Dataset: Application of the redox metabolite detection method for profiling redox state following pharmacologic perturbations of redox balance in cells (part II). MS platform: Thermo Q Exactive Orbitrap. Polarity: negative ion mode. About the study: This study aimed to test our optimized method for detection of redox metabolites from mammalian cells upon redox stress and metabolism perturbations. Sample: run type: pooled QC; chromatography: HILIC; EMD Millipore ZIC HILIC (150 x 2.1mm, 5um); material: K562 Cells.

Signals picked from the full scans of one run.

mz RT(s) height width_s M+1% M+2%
395.000 275 7.9e6 47 - -
352.971 275 7.8e6 25 - -
398.957 275 5.6e6 30 - -
305.971 275 5.5e6 42 - -
94.996 275 4.9e6 13 - -
261.996 275 4.8e6 11 - -
232.986 275 4.5e6 16 - -
309.985 275 4.1e6 35 - -
394.924 275 4.0e6 15 - -
212.984 275 2.8e6 32 - -
241.975 275 2.4e6 5 - -
82.996 275 2.2e6 13 - -
88.107 275 2.2e6 11 - -
233.977 275 2.0e6 13 - -
306.986 276 3.0e8 48 - -
242.982 276 1.9e7 47 - -
138.986 277 4.6e8 49 - -
790.942 277 3.9e8 38 - -
792.940 277 9.1e7 36 - -
275.980 277 7.5e7 48 - -
260.981 277 4.3e7 48 - -
257.993 277 2.1e7 45 - -
394.987 277 1.5e7 40 15 -
87.885 277 1.3e7 38 - -
172.023 277 1.1e7 47 - -
351.979 277 1.1e7 47 - -
794.940 277 1.0e7 36 - -
87.883 277 9.8e6 36 - -
394.931 277 7.5e6 45 - -
217.987 277 6.9e6 47 - -
155.993 277 6.5e6 45 - -
258.004 277 6.3e6 24 - -
98.743 277 5.0e6 51 - -
395.008 277 4.7e6 30 - -
256.974 277 4.5e6 8 - -
174.002 277 4.2e6 47 - -
259.970 277 4.0e6 30 - -
177.979 277 4.0e6 28 - -
258.094 277 3.3e6 11 - -
262.989 277 2.8e6 24 - -
395.179 277 2.3e6 9 - -
394.966 279 3.0e9 50 16 8
169.992 279 1.3e8 49 - -
307.989 279 3.5e7 49 - -
260.992 279 2.7e7 40 - -
308.981 279 2.6e7 45 - -
227.005 279 2.2e7 47 - -
257.970 279 1.9e7 36 - -
107.991 279 1.5e7 76 - -
204.979 279 9.4e6 49 - -
198.990 279 9.0e6 49 - -
171.988 279 7.0e6 45 - -
199.983 279 6.5e6 45 - -
198.002 279 4.9e6 13 - -
228.979 279 3.7e6 37 - -
200.013 279 3.1e6 17 - -
123.986 279 3.1e6 32 - -
197.481 279 2.8e6 8 - -
394.759 279 2.4e6 11 - -
286.972 279 2.3e6 11 - -
78.906 279 2.0e6 49 - -
305.979 279 1.4e6 13 - -
229.987 280 3.6e8 47 12 9
259.977 280 3.2e8 47 - -
259.984 280 2.9e8 48 - -
273.976 280 6.8e7 48 - -
257.967 280 2.5e7 46 - -
196.979 281 4.2e7 51 - -
139.989 281 3.1e7 8 10 -
218.104 281 1.6e7 15 - -
112.987 281 3.5e6 6 - -
258.998 281 2.9e6 13 - -
306.967 281 2.7e6 16 - -
234.970 281 2.5e6 15 - -
153.989 281 2.3e6 11 - -
395.015 281 2.2e6 15 - -
395.023 281 1.6e6 9 - -
258.999 283 3.3e6 4 - -
307.004 283 1.5e6 4 - -
243.081 283 1.4e6 6 - -
307.112 285 1.7e7 11 16 4
228.127 285 9.3e6 10 20 -
394.882 285 2.1e6 15 - -
258.024 285 1.5e6 5 - -
164.072 287 3.7e7 11 10 -
229.135 287 2.3e6 6 - -
174.099 290 1.9e6 8 - -
167.005 290 1.9e6 8 - -
130.051 290 1.7e6 8 - -
416.948 290 1.4e6 30 - -
255.233 290 1.2e6 169 - -
426.937 291 1.1e6 27 - -
812.924 292 3.2e6 34 - -
494.891 292 1.9e6 16 - -
166.018 294 2.0e6 13 - -
561.992 295 2.1e6 11 22 -
181.051 298 3.6e6 17 - -
167.035 300 2.3e6 13 - -
228.013 304 6.2e7 25 13 5
272.002 304 3.1e7 23 14 5
